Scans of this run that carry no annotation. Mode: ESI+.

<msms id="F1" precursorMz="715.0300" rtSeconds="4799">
<m_z>149.023 157.122 159.138 175.133 176.136 227.200 233.175 291.216 313.198 389.250 413.264 447.292 505.335 563.376 621.419 679.459 680.464 713.442</m_z>
<intensity>58.7 40.6 11.0 100.0 9.3 97.2 45.4 9.2 8.2 17.6 11.7 25.2 27.6 28.9 29.4 30.2 8.6 8.0</intensity>
</msms>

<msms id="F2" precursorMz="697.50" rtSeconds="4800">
<m_z>157.122 175.133 233.175 308.093 309.203 313.198 331.209 389.250 413.266 447.293 448.296 505.334 506.338 563.376 564.380 621.418 679.459 680.463</m_z>
<intensity>28.4 75.6 38.8 26.9 48.9 27.6 26.7 79.3 76.7 100.0 27.6 99.6 26.9 86.8 26.9 70.6 69.4 32.6</intensity>
</msms>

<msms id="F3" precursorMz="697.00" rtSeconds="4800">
<m_z>149.023 157.122 175.133 233.174 301.141 308.092 313.198 331.209 389.250 413.266 414.270 447.292 505.334 506.337 563.376 621.418 679.459 680.462</m_z>
<intensity>31.8 34.3 81.7 36.4 28.8 31.8 28.6 34.1 81.0 99.3 32.1 100.0 91.6 28.9 88.8 80.5 70.5 26.7</intensity>
</msms>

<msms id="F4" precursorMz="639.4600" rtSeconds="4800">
<m_z>157.122 175.133 233.175 313.197 331.209 371.242 389.251 390.254 413.267 447.293 448.297 505.334 506.339 545.365 563.377 564.380 621.419 622.420</m_z>
<intensity>26.6 62.7 29.2 21.4 35.2 19.5 88.7 17.8 19.1 100.0 31.3 87.9 28.0 17.8 73.8 27.0 69.5 21.8</intensity>
</msms>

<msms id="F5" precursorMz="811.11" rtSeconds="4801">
<m_z>175.133 233.175 313.197 331.208 389.250 447.293 487.325 505.334 563.377 621.419 622.418 679.461 680.461 737.503 738.501 793.528 795.545 796.546</m_z>
<intensity>100.0 54.8 12.1 15.1 48.7 64.0 10.4 57.8 59.7 66.2 11.6 65.4 10.5 59.3 11.6 11.8 57.2 12.5</intensity>
</msms>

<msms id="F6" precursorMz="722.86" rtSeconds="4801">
<m_z>157.122 175.133 233.175 389.251 409.266 413.267 438.288 447.293 467.309 496.329 505.335 525.350 554.371 563.376 621.417 622.421 679.459 680.464</m_z>
<intensity>41.8 100.0 45.0 45.2 22.8 27.6 25.7 54.3 27.7 23.9 51.0 20.6 22.6 48.9 55.9 20.1 63.1 22.6</intensity>
</msms>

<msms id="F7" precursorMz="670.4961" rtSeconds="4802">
<m_z>149.023 157.122 175.133 227.200 233.175 331.209 389.251 413.266 447.293 448.295 505.335 506.337 563.376 564.379 621.416 622.422 668.123 668.456</m_z>
<intensity>77.8 13.2 30.6 100.0 15.2 8.3 16.9 10.8 23.7 10.2 22.3 9.7 18.9 10.1 15.1 10.0 8.7 9.2</intensity>
</msms>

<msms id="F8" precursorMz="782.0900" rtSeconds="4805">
<m_z>175.133 233.174 301.141 331.208 389.251 393.297 394.301 413.266 447.293 467.308 505.334 563.376 621.418 622.422 679.460 680.464 737.501 738.507</m_z>
<intensity>31.1 15.1 11.2 8.2 24.7 100.0 10.3 46.5 33.1 8.8 30.9 34.3 29.5 8.2 33.2 9.2 33.2 10.9</intensity>
</msms>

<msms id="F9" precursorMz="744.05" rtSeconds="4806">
<m_z>157.122 175.133 184.073 233.175 301.141 389.250 413.266 414.269 438.285 447.293 505.335 563.376 621.419 622.422 679.459 680.463 737.503 738.505</m_z>
<intensity>41.5 100.0 33.8 43.8 16.1 27.3 57.3 19.5 15.1 42.7 39.8 41.0 44.0 11.9 44.5 18.5 43.5 19.7</intensity>
</msms>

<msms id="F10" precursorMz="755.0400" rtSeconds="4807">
<m_z>157.122 175.133 233.175 313.198 331.208 389.251 447.292 448.296 505.334 506.338 563.377 564.379 621.418 622.423 679.460 680.462 737.501 738.504</m_z>
<intensity>23.8 58.2 30.7 22.8 27.6 69.9 100.0 26.2 91.6 29.4 96.7 27.7 94.8 27.7 82.4 34.2 70.5 28.6</intensity>
</msms>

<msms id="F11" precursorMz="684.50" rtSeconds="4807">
<m_z>149.023 157.122 175.133 233.175 359.029 389.250 438.289 446.383 447.293 467.307 505.334 506.336 563.377 564.379 621.418 622.422 679.460 680.462</m_z>
<intensity>47.3 47.2 100.0 45.0 18.1 28.8 13.3 20.0 42.5 17.6 39.6 13.6 44.7 15.0 40.7 16.4 52.3 18.6</intensity>
</msms>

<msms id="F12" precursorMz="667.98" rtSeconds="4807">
<m_z>157.122 175.133 233.175 313.198 331.209 371.241 389.250 413.265 429.282 447.293 448.297 505.334 506.337 561.358 563.376 564.383 621.418 622.421</m_z>
<intensity>24.5 53.9 27.0 27.1 25.0 17.1 82.8 15.7 15.7 100.0 27.8 71.1 21.6 19.5 64.9 19.6 65.6 24.0</intensity>
</msms>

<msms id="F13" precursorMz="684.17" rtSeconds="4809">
<m_z>149.023 157.122 175.133 233.175 291.217 359.029 389.251 413.266 438.284 446.383 447.292 505.335 525.351 563.376 621.419 622.420 679.460 680.462</m_z>
<intensity>44.4 41.4 100.0 42.3 11.2 16.5 22.2 12.9 10.3 22.1 34.4 34.8 10.9 33.8 38.6 10.4 43.0 18.7</intensity>
</msms>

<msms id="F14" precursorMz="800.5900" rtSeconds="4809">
<m_z>167.034 168.037 175.133 233.175 389.251 409.265 438.288 447.294 467.307 496.331 505.335 525.350 563.376 621.420 679.461 737.500 795.546 796.547</m_z>
<intensity>100.0 9.8 31.0 18.6 11.5 9.5 9.5 20.9 8.1 13.6 21.8 9.3 20.4 21.9 22.6 28.9 29.3 12.0</intensity>
</msms>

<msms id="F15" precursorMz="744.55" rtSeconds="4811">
<m_z>157.122 175.133 184.073 233.175 389.251 413.266 414.269 438.287 447.292 467.308 496.328 505.334 563.376 621.417 679.460 680.463 737.502 738.505</m_z>
<intensity>42.4 100.0 53.6 46.1 44.7 77.8 25.8 27.7 57.5 32.2 31.5 54.7 52.9 51.5 63.0 28.6 67.3 36.3</intensity>
</msms>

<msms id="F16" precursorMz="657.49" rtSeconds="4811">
<m_z>149.023 157.122 159.138 175.133 176.137 227.201 233.174 331.208 389.250 413.266 447.293 448.295 505.334 506.336 563.375 564.380 621.417 655.338</m_z>
<intensity>13.0 45.3 11.4 100.0 12.0 31.5 42.3 10.5 36.2 18.6 41.2 9.8 39.1 10.0 37.5 10.9 38.6 10.6</intensity>
</msms>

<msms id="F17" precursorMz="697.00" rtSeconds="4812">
<m_z>175.133 233.175 301.140 308.092 313.199 331.208 389.250 413.266 414.269 447.292 448.295 505.334 506.338 563.376 621.419 622.422 679.459 680.465</m_z>
<intensity>57.6 26.7 27.3 35.1 23.7 26.9 91.5 92.9 33.6 100.0 25.1 87.5 24.8 77.8 75.8 27.9 63.3 32.3</intensity>
</msms>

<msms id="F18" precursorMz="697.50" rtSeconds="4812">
<m_z>157.122 175.133 233.175 301.141 308.093 309.202 331.209 389.251 413.266 447.292 505.334 506.339 563.376 564.379 621.418 622.420 679.459 680.464</m_z>
<intensity>32.1 78.0 45.0 23.4 30.3 44.8 31.7 88.6 83.2 100.0 98.1 28.1 77.1 25.9 84.4 26.7 71.1 28.1</intensity>
</msms>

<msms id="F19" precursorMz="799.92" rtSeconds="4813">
<m_z>167.034 175.133 233.175 389.249 447.293 467.308 496.329 505.334 525.351 563.375 583.393 621.418 679.460 737.498 738.500 795.544 796.545 797.551</m_z>
<intensity>100.0 35.5 20.1 20.2 28.1 13.7 16.2 27.1 13.7 27.6 18.5 26.5 36.5 31.5 15.8 42.5 16.9 34.9</intensity>
</msms>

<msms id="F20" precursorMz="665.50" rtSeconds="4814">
<m_z>157.122 175.133 233.174 313.198 331.208 359.027 371.240 389.251 409.267 438.288 447.293 467.309 495.264 496.329 505.334 563.376 621.418 663.445</m_z>
<intensity>46.8 100.0 44.6 23.3 29.5 24.9 20.3 80.0 22.0 28.4 96.6 32.9 43.5 25.7 85.4 81.2 81.7 53.2</intensity>
</msms>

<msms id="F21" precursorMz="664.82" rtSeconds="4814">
<m_z>157.122 175.133 233.174 389.250 409.266 438.287 439.203 447.293 448.296 467.308 495.265 496.330 505.334 506.337 525.349 563.376 621.418 622.421</m_z>
<intensity>44.9 100.0 48.9 58.1 33.7 42.3 19.1 71.8 19.0 33.5 49.1 20.7 66.7 21.4 22.4 58.8 70.7 26.4</intensity>
</msms>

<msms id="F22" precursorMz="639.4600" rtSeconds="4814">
<m_z>149.023 175.133 233.173 249.110 313.198 331.209 371.239 389.250 390.255 447.292 448.295 503.318 505.334 506.337 563.376 564.381 621.418 622.424</m_z>
<intensity>16.1 33.8 17.5 20.5 25.6 29.7 14.1 72.1 16.9 100.0 21.7 15.6 75.3 18.9 60.9 16.7 49.7 18.8</intensity>
</msms>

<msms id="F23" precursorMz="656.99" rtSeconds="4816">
<m_z>149.023 157.122 159.138 175.133 176.136 227.200 233.174 291.217 301.141 331.208 389.250 413.266 447.292 505.334 563.377 621.418 622.424 655.338</m_z>
<intensity>11.8 51.2 9.2 100.0 8.9 35.8 41.3 11.3 9.2 8.9 27.0 24.5 39.8 32.9 35.2 39.6 9.5 16.4</intensity>
</msms>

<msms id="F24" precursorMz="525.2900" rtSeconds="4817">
<m_z>117.091 130.159 149.023 227.200 375.810 377.806 407.817 408.817 420.808 421.809 422.803 425.827 426.828 427.828 443.837 481.816 482.818 525.286</m_z>
<intensity>1.8 1.2 1.6 3.3 1.5 2.2 6.6 2.7 6.3 1.1 9.3 9.2 3.2 1.4 2.0 3.5 1.4 100.0</intensity>
</msms>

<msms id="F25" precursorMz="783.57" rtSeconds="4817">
<m_z>175.133 301.141 389.250 393.297 394.300 413.266 414.269 447.293 505.334 506.337 563.376 564.379 621.417 622.420 679.459 680.463 737.501 738.505</m_z>
<intensity>20.5 10.8 23.1 100.0 28.1 40.7 13.1 30.1 28.4 8.9 28.5 10.2 30.4 10.9 30.1 11.8 25.3 11.2</intensity>
</msms>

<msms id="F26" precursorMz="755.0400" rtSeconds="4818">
<m_z>157.122 175.133 233.174 313.198 331.209 389.250 447.292 448.296 505.334 506.338 563.376 564.380 621.418 622.422 679.460 680.464 737.501 738.505</m_z>
<intensity>24.0 67.4 32.7 24.8 25.9 74.7 100.0 23.4 92.5 28.9 94.6 30.3 92.9 26.6 77.0 29.8 74.1 33.2</intensity>
</msms>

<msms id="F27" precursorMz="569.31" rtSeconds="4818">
<m_z>149.023 175.133 227.200 333.815 336.802 354.813 364.797 377.805 378.806 395.816 404.792 420.808 422.803 423.804 467.800 485.811 569.314</m_z>
<intensity>2.9 2.5 4.2 4.0 3.7 2.7 4.0 14.3 3.0 6.5 4.9 8.7 62.6 13.8 4.0 6.1 100.0</intensity>
</msms>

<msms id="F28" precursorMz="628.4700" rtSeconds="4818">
<m_z>149.023 157.122 172.094 175.133 227.200 228.204 233.174 377.804 389.251 413.266 422.803 447.293 467.805 485.812 505.334 563.376 621.418 622.419</m_z>
<intensity>30.8 10.9 5.9 23.8 100.0 17.4 9.6 5.5 11.0 10.4 22.1 13.9 4.7 7.1 11.1 9.4 12.0 4.7</intensity>
</msms>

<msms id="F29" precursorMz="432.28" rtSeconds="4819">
<m_z>90.064 130.159 131.070 133.086 134.089 149.023 177.112</m_z>
<intensity>6.3 4.7 4.1 100.0 6.8 11.4 17.0</intensity>
</msms>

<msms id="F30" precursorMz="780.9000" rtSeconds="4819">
<m_z>175.133 233.175 389.251 393.297 438.288 447.292 467.308 496.328 505.334 525.350 554.371 563.376 583.392 621.418 679.459 680.464 737.502 738.507</m_z>
<intensity>100.0 50.8 45.4 29.8 38.3 65.3 34.9 30.3 59.4 35.4 29.5 53.4 28.4 66.4 64.5 29.1 92.2 35.7</intensity>
</msms>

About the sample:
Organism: Entotheonella (enriched from Theonella swinhoei)
Mass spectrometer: Q Exactive
Preparation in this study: Whole sponge extracts and extracts of Entotheonella-enriched cell fractions from differential centrifugation; UPLC-MS/MS or nanoLC-MS/MS on a Q Exactive.
Study: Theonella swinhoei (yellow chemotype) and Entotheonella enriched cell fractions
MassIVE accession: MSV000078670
